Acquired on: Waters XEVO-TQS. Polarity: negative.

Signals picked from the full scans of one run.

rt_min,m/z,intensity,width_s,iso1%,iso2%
7.09,116.961,1.3e8,26,-,-
7.09,116.897,1.3e8,26,-,-
7.09,116.833,1.3e8,26,-,-
7.09,116.769,1.3e8,26,-,-
7.09,116.448,8.2e7,24,-,-
7.09,117.729,1.7e7,21,-,-
7.13,116.704,1.3e8,26,-,-
7.13,116.640,1.3e8,26,-,-
7.13,116.576,1.3e8,24,-,-
7.13,257.039,3.0e7,24,-,-
7.13,256.718,2.8e7,18,-,-
7.13,256.847,2.8e7,21,-,-
7.13,73.360,2.6e7,18,-,-
7.13,256.783,2.5e7,18,-,-
7.13,257.167,2.5e7,18,-,-
7.13,256.590,2.4e7,21,-,-
7.13,256.526,2.2e7,18,-,-
7.13,98.714,2.0e7,18,-,-
7.13,98.650,1.7e7,21,-,-
7.13,257.359,1.4e7,18,-,-
7.22,117.409,7.1e7,21,-,-
7.22,257.103,2.4e7,21,-,-
7.22,98.778,2.1e7,18,-,-
7.22,116.384,2.0e7,18,-,-
7.22,99.034,2.0e7,21,-,-
7.22,117.793,2.0e7,18,-,-
7.22,117.857,1.7e7,18,-,-
7.22,118.241,1.7e7,21,-,-
7.22,117.665,1.5e7,18,-,-
7.22,118.305,1.2e7,21,-,-
7.26,117.281,1.3e8,24,-,-
7.26,116.512,1.3e8,24,-,-
7.26,117.345,1.3e8,21,-,-
7.26,73.040,8.4e7,21,-,-
7.26,72.976,8.4e7,18,-,-
7.26,72.912,7.9e7,21,-,-
7.26,73.104,7.8e7,21,-,-
7.26,72.784,7.8e7,18,-,-
7.26,72.848,7.6e7,21,-,-
7.26,72.720,7.5e7,21,-,-
7.26,73.168,7.4e7,21,-,-
7.26,72.656,6.5e7,26,-,-
7.26,73.232,6.2e7,21,-,-
7.26,73.296,5.6e7,18,-,-
7.26,72.592,5.4e7,21,-,-
7.26,72.528,4.5e7,21,-,-
7.26,256.911,2.9e7,18,-,-
7.26,256.975,2.8e7,21,-,-
7.26,256.655,2.4e7,18,-,-
7.26,99.098,2.3e7,21,-,-
7.26,117.985,2.3e7,21,-,-
7.26,98.906,2.3e7,24,-,-
7.26,118.049,2.3e7,21,-,-
7.26,257.231,2.3e7,21,-,-
7.26,117.921,2.3e7,18,-,-
7.26,118.113,2.2e7,21,-,-
7.26,99.162,2.2e7,21,-,-
7.26,98.970,2.2e7,21,-,-
7.26,118.177,2.1e7,21,-,-
7.26,72.464,2.0e7,18,-,-
7.26,256.462,1.8e7,18,-,-
7.26,98.842,1.7e7,21,-,-
7.26,99.226,1.7e7,21,-,-
7.26,257.295,1.7e7,21,-,-
7.26,98.586,1.6e7,21,-,-
7.26,117.601,1.3e7,18,-,-
7.40,146.027,2.9e7,11,-,-
7.40,145.963,2.3e7,11,-,-
7.40,145.899,2.3e7,13,-,-
7.40,146.091,2.2e7,13,-,-
7.40,145.835,2.1e7,11,-,-
7.40,145.771,2.0e7,13,-,-
7.40,146.155,2.0e7,11,-,-
7.40,146.219,1.8e7,11,-,-
7.40,145.707,1.8e7,11,-,-
7.40,145.643,1.7e7,11,-,-
7.40,146.283,1.5e7,13,-,-
7.40,145.579,1.2e7,11,-,-
7.44,147.051,7.9e7,11,-,-
7.44,146.987,7.6e7,11,-,-
7.44,146.923,7.6e7,11,-,-
7.44,146.859,7.6e7,11,-,-
7.44,147.179,7.3e7,11,-,-
7.44,146.731,7.2e7,11,-,-
7.44,147.115,7.1e7,11,-,-
7.44,146.795,7.1e7,11,-,-
7.44,147.244,5.9e7,11,-,-
7.44,146.667,5.4e7,11,-,-
7.44,146.603,4.8e7,11,-,-
7.44,147.308,4.4e7,11,-,-
7.44,146.539,3.9e7,11,-,-
7.44,147.372,3.5e7,11,-,-
7.44,146.475,2.8e7,11,-,-
7.44,129.125,2.6e7,11,-,-
7.44,129.061,2.5e7,11,-,-
7.44,128.997,2.1e7,11,-,-
7.44,128.933,2.0e7,11,-,-
7.44,128.805,2.0e7,11,-,-
7.44,303.131,1.9e7,11,-,-
7.44,128.741,1.8e7,11,-,-
7.44,128.869,1.8e7,11,-,-
7.44,129.189,1.8e7,11,-,-
7.44,303.003,1.7e7,11,-,-
7.44,128.677,1.5e7,8,-,-
7.44,302.683,1.4e7,11,-,-
7.44,128.613,1.4e7,11,-,-
7.44,129.253,1.4e7,11,-,-
7.44,302.811,1.3e7,13,-,-
7.44,146.411,1.3e7,11,-,-
7.44,128.549,1.2e7,8,-,-
7.44,129.317,1.2e7,11,-,-
7.44,147.436,1.2e7,11,-,-
7.62,133.223,2.3e7,21,-,-
7.62,132.518,1.3e7,21,-,-
7.66,133.030,2.4e7,21,-,-
7.66,132.710,2.2e7,21,-,-
7.66,132.902,2.0e7,24,-,-
7.66,132.646,1.7e7,24,-,-
7.70,133.287,1.5e7,21,-,-
7.75,133.158,2.4e7,21,-,-
7.75,132.838,2.4e7,21,-,-
7.75,132.966,2.3e7,21,-,-
7.75,132.774,2.2e7,21,-,-
7.75,133.094,2.2e7,21,-,-
7.75,132.582,1.2e7,24,-,-
7.92,96.921,7.1e7,8,-,-
7.92,96.729,6.9e7,8,-,-
7.92,96.857,6.8e7,8,-,-
7.92,96.793,6.5e7,18,-,-
7.92,96.985,6.2e7,18,-,-
7.92,96.665,6.1e7,8,-,-
7.92,97.049,6.0e7,8,-,-
7.92,97.113,6.0e7,18,-,-
7.92,96.601,5.8e7,8,-,-
7.92,96.537,5.2e7,8,-,-
7.92,97.177,5.2e7,18,-,-
7.92,96.473,4.3e7,8,-,-
7.92,96.409,2.6e7,8,-,-
7.92,174.709,1.7e7,13,-,-
7.92,174.645,1.6e7,18,-,-
7.92,174.901,1.5e7,21,-,-
7.92,174.965,1.5e7,11,-,-
7.92,174.773,1.4e7,26,-,-
7.92,174.837,1.4e7,13,-,-
7.92,175.029,1.2e7,21,-,-
7.97,97.241,3.9e7,18,-,-
7.97,97.305,2.1e7,18,-,-
8.01,189.754,1.8e7,13,-,-
8.01,190.010,1.6e7,16,-,-
8.01,189.946,1.6e7,16,-,-
8.01,190.074,1.6e7,13,-,-
8.01,189.818,1.6e7,13,-,-
8.01,189.882,1.6e7,13,-,-
8.01,189.690,1.6e7,16,-,-
8.01,189.626,1.5e7,11,-,-
8.01,190.138,1.4e7,16,-,-
8.01,190.266,1.2e7,13,-,-
8.01,190.202,1.2e7,18,-,-
8.10,78.994,1.2e8,18,-,-
8.10,78.802,1.2e8,11,-,-
8.10,78.674,1.1e8,13,-,-
8.10,78.930,1.1e8,16,-,-
8.10,79.122,1.1e8,11,-,-
8.10,78.866,1.1e8,18,-,-
8.10,78.610,1.0e8,16,-,-
8.10,79.058,1.0e8,16,-,-
8.10,78.738,1.0e8,18,-,-
8.10,78.546,8.6e7,11,-,-
8.10,79.186,8.5e7,16,-,-
8.10,78.482,7.5e7,16,-,-
8.10,79.250,5.9e7,18,-,-
8.10,176.822,5.4e7,13,-,-
8.10,176.886,5.3e7,13,-,-
8.10,176.950,5.2e7,13,-,-
8.10,176.758,5.2e7,13,-,-
8.10,176.694,5.0e7,16,-,-
8.10,177.078,4.8e7,16,-,-
8.10,177.014,4.5e7,13,-,-
8.10,176.566,4.4e7,8,-,-
8.10,78.418,4.2e7,11,-,-
8.10,176.630,4.1e7,13,-,-
8.10,177.142,4.1e7,8,-,-
8.10,176.502,3.6e7,16,-,-
8.10,176.438,3.5e7,8,-,-
8.10,177.206,3.2e7,8,-,-
8.10,176.373,2.4e7,16,-,-
8.10,79.314,2.3e7,11,-,-
8.10,194.812,1.9e7,13,-,-
8.10,177.270,1.7e7,8,-,-
8.10,194.748,1.7e7,11,-,-
8.10,194.876,1.6e7,13,-,-
8.10,195.068,1.6e7,11,-,-
8.10,194.940,1.6e7,13,-,-
8.10,194.684,1.6e7,13,-,-
8.10,195.004,1.6e7,11,-,-
8.10,176.309,1.4e7,13,-,-
8.10,194.619,1.3e7,11,-,-
8.10,195.132,1.3e7,13,-,-
8.10,195.196,1.3e7,13,-,-
8.10,78.354,1.3e7,8,-,-
